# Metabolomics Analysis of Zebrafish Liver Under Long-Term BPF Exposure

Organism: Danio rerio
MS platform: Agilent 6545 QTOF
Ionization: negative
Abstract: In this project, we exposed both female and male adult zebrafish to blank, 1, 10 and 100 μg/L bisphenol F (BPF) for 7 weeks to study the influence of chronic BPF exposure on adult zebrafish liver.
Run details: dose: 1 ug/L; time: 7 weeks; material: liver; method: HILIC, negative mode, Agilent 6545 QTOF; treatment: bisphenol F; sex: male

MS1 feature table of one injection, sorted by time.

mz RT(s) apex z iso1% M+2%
957.0 12 2.5e2 - - -
246.0 16 2.9e2 - - -
325.0 18 2.7e2 - - -
103.0 23 3.7e2 - - -
491.0 29 2.6e2 - - -
281.0 31 3.0e2 - - -
261.9 37 4.3e2 - - -
101.0 40 3.0e2 - - -
183.0 41 2.7e2 - - -
154.9 42 4.3e2 - - -
150.0 42 3.0e2 - - -
210.9 42 2.8e2 - - -
343.1 48 4.2e2 - - -
485.1 48 3.8e2 - - -
150.0 51 3.1e2 - - -
238.1 53 3.2e2 - - -
416.3 56 4.2e2 - - -
315.1 56 4.2e2 - - -
543.5 57 3.5e2 - - -
321.2 57 3.4e2 - - -
381.3 57 3.3e2 - - -
404.2 58 3.8e2 - - -
862.5 58 3.6e2 - - -
577.4 59 3.6e2 - - -
450.2 59 3.0e2 - - -
125.9 60 4.3e2 - - -
297.2 60 4.3e2 - - -
374.2 60 4.0e2 - - -
440.2 60 3.8e2 - - -
348.2 61 4.2e2 - - -
344.2 61 4.1e2 - - -
427.4 61 3.8e2 - - -
221.1 61 3.7e2 - - -
276.1 61 3.5e2 - - -
814.5 62 3.8e2 - - -
784.5 62 3.3e2 - - -
501.3 63 3.2e2 - - -
392.2 64 3.7e2 - - -
896.6 65 4.1e2 - - -
290.1 71 4.1e2 - - -
155.1 71 3.5e2 - - -
481.2 75 4.1e2 - - -
517.3 75 3.7e2 - - -
296.1 80 3.8e2 - - -
173.0 82 4.0e2 - - -
232.9 83 4.1e2 - - -
343.1 83 4.1e2 - - -
147.0 83 2.8e2 - - -
485.1 87 4.3e2 - - -
499.2 87 3.4e2 - - -
562.9 89 3.9e2 - - -
107.9 89 2.5e2 - - -
336.9 91 3.6e2 - - -
428.8 91 3.4e2 - - -
109.0 92 3.4e2 - - -
213.0 93 3.4e2 - - -
584.4 93 2.7e2 - - -
171.1 96 2.6e2 - - -
75.0 97 3.7e2 - - -
284.3 98 3.0e2 - - -
426.8 99 3.7e2 - - -
885.5 103 4.3e2 - - -
894.6 103 3.6e2 - - -
852.6 103 3.2e2 - - -
890.5 105 3.3e2 - - -
821.6 106 4.1e2 - - -
198.0 106 3.9e2 - - -
834.5 106 3.3e2 - - -
966.0 107 3.4e2 - - -
150.0 108 3.7e2 - - -
381.2 110 3.5e2 - - -
85.0 111 4.3e2 - - -
517.3 111 3.6e2 - - -
93.0 112 4.1e2 - - -
256.2 112 3.2e2 - - -
190.1 113 3.7e2 - - -
171.1 114 3.3e2 - - -
556.4 116 3.7e2 - - -
339.2 116 3.4e2 - - -
154.9 119 3.1e2 - - -
256.2 121 3.9e2 - - -
416.0 121 2.8e2 - - -
229.0 125 3.9e2 - - -
672.3 125 3.9e2 - - -
127.0 132 2.6e2 - - -
238.1 134 2.5e2 - - -
106.0 136 4.1e2 - - -
354.1 137 4.3e2 - - -
221.1 139 4.1e2 - - -
155.0 139 4.0e2 - - -
171.1 140 3.0e2 - - -
232.9 141 3.0e2 - - -
85.0 148 2.8e2 - - -
256.2 149 3.5e2 - - -
189.0 152 3.2e2 - - -
101.1 153 4.3e2 - - -
272.9 156 4.0e2 - - -
101.1 156 3.7e2 - - -
147.0 157 2.7e2 - - -
150.0 158 3.2e2 - - -
273.1 159 3.9e2 - - -
236.0 159 2.8e2 - - -
207.1 161 3.1e2 - - -
217.1 164 2.4e2 - - -
85.0 165 2.8e2 - - -
395.0 166 3.0e2 - - -
448.0 167 4.2e2 - - -
188.1 167 4.0e2 - - -
144.0 168 3.4e2 - - -
256.2 168 2.8e2 - - -
312.1 169 4.2e2 - - -
149.0 169 3.9e2 - - -
284.3 170 2.8e2 - - -
85.0 177 3.0e2 - - -
81.0 177 2.8e2 - - -
171.1 177 2.8e2 - - -
154.9 181 2.9e2 - - -
208.9 184 3.1e2 - - -
384.0 184 3.1e2 - - -
256.2 185 3.2e2 - - -
297.2 189 3.7e2 - - -
171.1 189 2.9e2 - - -
454.1 190 2.9e2 - - -
279.0 191 3.9e2 - - -
425.0 191 3.0e2 - - -
210.1 193 4.1e2 - - -
93.0 194 3.3e2 - - -
462.2 194 3.3e2 - - -
305.0 195 3.3e2 - - -
256.2 195 3.2e2 - - -
400.1 197 4.3e2 - - -
437.2 197 3.6e2 - - -
389.1 202 2.7e2 - - -
85.0 205 3.0e2 - - -
359.0 206 3.9e2 - - -
256.2 208 2.6e2 - - -
85.0 210 3.8e2 - - -
154.1 215 3.2e2 - - -
105.9 217 3.3e2 - - -
101.0 217 3.3e2 - - -
150.0 218 2.5e2 - - -
403.9 220 3.3e2 - - -
154.9 220 3.1e2 - - -
81.0 221 3.4e2 - - -
272.9 226 3.6e2 - - -
215.1 231 2.8e2 - - -
256.1 232 2.9e2 - - -
184.1 233 3.4e2 - - -
258.9 233 3.1e2 - - -
356.1 234 3.8e2 - - -
87.0 235 3.3e2 - - -
256.2 235 2.3e2 - - -
143.1 237 4.1e2 - - -
143.1 243 3.5e2 - - -
123.9 244 3.9e2 - - -
184.1 249 2.3e2 - - -
188.1 251 4.1e2 - - -
248.1 253 3.0e2 - - -
141.0 258 3.3e2 - - -
89.0 262 3.6e2 - - -
524.7 262 3.2e2 - - -
256.1 264 3.7e2 - - -
143.1 264 3.4e2 - - -
336.9 266 3.1e2 - - -
301.0 271 3.6e2 - - -
236.1 271 3.4e2 - - -
157.1 275 3.4e2 - - -
300.0 277 4.0e2 - - -
215.1 278 3.4e2 - - -
209.0 278 2.7e2 - - -
87.0 279 3.4e2 - - -
167.9 282 3.4e2 - - -
101.1 283 3.1e2 - - -
102.1 283 2.8e2 - - -
169.9 284 4.1e2 - - -
157.1 284 3.1e2 - - -
101.0 286 4.1e2 - - -
89.0 288 3.7e2 - - -
336.9 289 4.3e2 - - -
327.0 289 3.7e2 - - -
294.1 289 3.4e2 - - -
187.0 290 4.0e2 - - -
81.0 290 3.2e2 - - -
140.1 293 4.1e2 - - -
143.1 293 4.1e2 - - -
115.1 295 3.9e2 - - -
212.0 296 4.3e2 - - -
288.9 296 3.6e2 - - -
111.0 297 4.3e2 - - -
312.9 297 3.4e2 - - -
180.0 298 4.3e2 - - -
248.1 299 3.1e2 - - -
136.9 299 2.6e2 - - -
157.1 302 4.0e2 - - -
229.1 302 2.4e2 - - -
157.1 304 4.3e2 - - -
309.0 305 3.1e2 - - -
163.0 306 3.1e2 - - -
89.0 309 4.1e2 - - -
272.9 312 3.6e2 - - -
336.9 312 3.4e2 - - -
169.1 313 4.0e2 - - -
237.1 313 3.9e2 - - -
258.9 313 3.1e2 - - -
143.1 314 3.9e2 - - -
229.1 316 2.8e2 - - -
175.0 317 4.3e2 - - -
250.1 317 3.2e2 - - -
111.0 319 3.5e2 - - -
85.0 319 3.4e2 - - -
560.9 320 3.7e2 - - -
101.0 321 4.3e2 - - -
117.0 321 2.9e2 - - -
157.1 322 3.7e2 - - -
85.0 324 3.6e2 - - -
105.9 326 3.8e2 - - -
145.0 327 3.9e2 - - -
190.0 328 3.7e2 - - -
130.0 329 4.1e2 - - -
293.2 329 4.0e2 - - -
303.1 329 3.7e2 - - -
407.1 335 4.0e2 - - -
123.9 338 2.9e2 - - -
210.0 341 3.6e2 - - -
173.0 341 3.0e2 - - -
157.1 343 3.2e2 - - -
121.0 344 3.8e2 - - -
206.0 344 3.0e2 - - -
111.0 346 3.6e2 - - -
143.1 347 3.6e2 - - -
81.0 347 2.8e2 - - -
190.0 348 3.2e2 - - -
117.0 349 3.8e2 - - -
541.1 349 3.0e2 - - -
169.1 350 3.6e2 - - -
473.2 350 2.8e2 - - -
105.9 351 3.4e2 - - -
439.0 351 3.2e2 - - -
282.0 351 3.2e2 - - -
201.0 352 3.8e2 - - -
353.1 353 4.3e2 - - -
189.0 355 2.8e2 - - -
374.0 368 4.1e2 - - -
111.9 370 2.3e2 - - -
256.1 371 3.9e2 - - -
145.0 374 4.3e2 - - -
560.9 376 3.6e2 - - -
288.1 382 3.7e2 - - -
143.1 382 3.6e2 - - -
103.0 382 3.6e2 - - -
165.0 382 3.5e2 - - -
157.1 385 2.9e2 - - -
88.0 386 4.3e2 - - -
189.1 392 3.0e2 - - -
105.9 393 3.4e2 - - -
293.2 395 3.9e2 - - -
171.0 397 4.1e2 - - -
488.2 397 3.9e2 - - -
101.0 397 3.4e2 - - -
533.1 398 3.8e2 - - -
121.0 398 3.4e2 - - -
89.0 399 3.6e2 - - -
123.0 400 2.9e2 - - -
200.1 401 4.0e2 - - -
193.0 405 4.1e2 - - -
152.5 407 3.6e2 - - -
766.1 409 4.1e2 - - -
969.2 410 3.6e2 - - -
267.1 413 3.3e2 - - -
321.1 414 3.7e2 - - -
315.1 414 3.6e2 - - -
145.0 417 3.8e2 - - -
143.1 423 3.3e2 - - -
121.0 423 2.7e2 - - -
85.0 426 2.9e2 - - -
560.9 427 3.2e2 - - -
157.1 428 2.7e2 - - -
135.0 430 3.0e2 - - -
557.1 431 3.7e2 - - -
177.0 432 3.6e2 - - -
103.0 433 3.8e2 - - -
229.0 433 3.3e2 - - -
401.0 435 4.1e2 - - -
85.0 435 2.6e2 - - -
649.2 437 3.5e2 - - -
487.1 440 4.1e2 - - -
191.0 440 3.8e2 - - -
160.0 440 3.3e2 - - -
425.1 443 3.5e2 - - -
179.1 446 3.6e2 - - -
443.1 447 3.3e2 - - -
445.0 450 3.7e2 - - -
339.9 454 4.0e2 - - -
176.9 455 2.5e2 - - -
87.0 457 2.3e2 - - -
305.0 458 3.8e2 - - -
115.1 460 3.3e2 - - -
237.0 464 3.3e2 - - -
147.0 469 2.7e2 - - -
166.1 470 3.4e2 - - -
96.0 474 3.7e2 - - -
171.0 476 3.3e2 - - -
85.0 479 3.0e2 - - -
157.1 482 2.6e2 - - -
528.0 483 4.1e2 - - -
358.9 487 3.2e2 - - -
348.9 489 2.6e2 - - -
143.9 490 3.4e2 - - -
129.0 493 4.1e2 - - -
157.1 494 2.7e2 - - -
85.0 495 3.0e2 - - -
335.0 497 4.0e2 - - -
83.0 501 4.3e2 - - -
115.1 501 4.2e2 - - -
143.1 502 3.1e2 - - -
96.0 503 3.6e2 - - -
166.1 506 3.5e2 - - -
483.0 509 3.5e2 - - -
167.0 510 3.6e2 - - -
442.0 511 3.1e2 - - -
157.0 522 4.3e2 - - -
276.9 522 3.2e2 - - -
157.1 522 3.0e2 - - -
143.1 531 2.5e2 - - -
143.1 545 2.7e2 - - -
97.0 546 3.5e2 - - -
302.1 560 4.3e2 - - -
97.0 565 3.4e2 - - -
85.0 569 2.9e2 - - -
174.0 575 3.6e2 - - -
143.1 580 3.2e2 - - -
97.0 589 3.8e2 - - -
238.9 601 3.8e2 - - -
191.0 603 3.3e2 - - -
145.0 610 3.2e2 - - -
191.0 612 3.7e2 - - -
293.2 620 3.6e2 - - -
115.1 625 3.9e2 - - -
293.2 631 3.1e2 - - -
81.0 633 2.8e2 - - -
191.0 640 3.5e2 - - -
174.0 641 3.6e2 - - -
143.1 650 2.6e2 - - -
97.0 653 3.5e2 - - -
81.0 653 3.1e2 - - -
97.0 683 2.7e2 - - -
107.9 686 2.7e2 - - -
143.1 688 3.0e2 - - -
115.1 691 4.0e2 - - -
154.9 694 3.2e2 - - -
194.9 697 3.1e2 - - -
293.2 702 3.5e2 - - -
560.9 703 2.8e2 - - -
116.9 709 3.2e2 - - -
250.0 712 2.7e2 - - -
339.9 716 3.2e2 - - -
293.2 720 3.5e2 - - -
81.0 731 2.9e2 - - -
115.1 733 3.1e2 - - -
89.0 752 3.5e2 - - -
339.9 756 2.7e2 - - -
81.0 778 2.5e2 - - -
560.9 781 2.6e2 - - -
339.9 783 2.4e2 - - -
115.1 804 3.2e2 - - -
81.0 807 2.8e2 - - -
89.0 821 3.3e2 - - -
234.9 832 3.6e2 - - -
81.0 832 2.4e2 - - -
77.0 842 3.8e2 - - -
115.1 844 3.1e2 - - -
96.0 870 2.5e2 - - -
337.9 880 2.9e2 - - -
133.0 906 3.3e2 - - -
293.2 907 3.2e2 - - -
123.9 914 2.8e2 - - -
293.2 932 3.0e2 - - -
123.9 945 2.8e2 - - -
325.0 964 2.8e2 - - -
103.0 965 2.8e2 - - -
491.0 969 3.0e2 - - -
183.0 971 3.7e2 - - -
196.0 972 3.2e2 - - -
246.0 981 3.2e2 - - -
325.0 994 2.5e2 - - -
491.0 995 3.1e2 - - -
265.0 998 2.6e2 - - -
246.0 1016 3.1e2 - - -
103.0 1041 4.1e2 - - -
196.0 1042 3.4e2 - - -
85.0 1046 3.3e2 - - -
325.0 1049 2.6e2 - - -
281.0 1051 3.6e2 - - -
183.0 1064 3.4e2 - - -
325.0 1064 2.5e2 - - -
196.0 1074 2.8e2 - - -
325.0 1085 2.8e2 - - -
246.0 1086 3.0e2 - - -
325.0 1095 3.0e2 - - -
85.0 1104 3.1e2 - - -
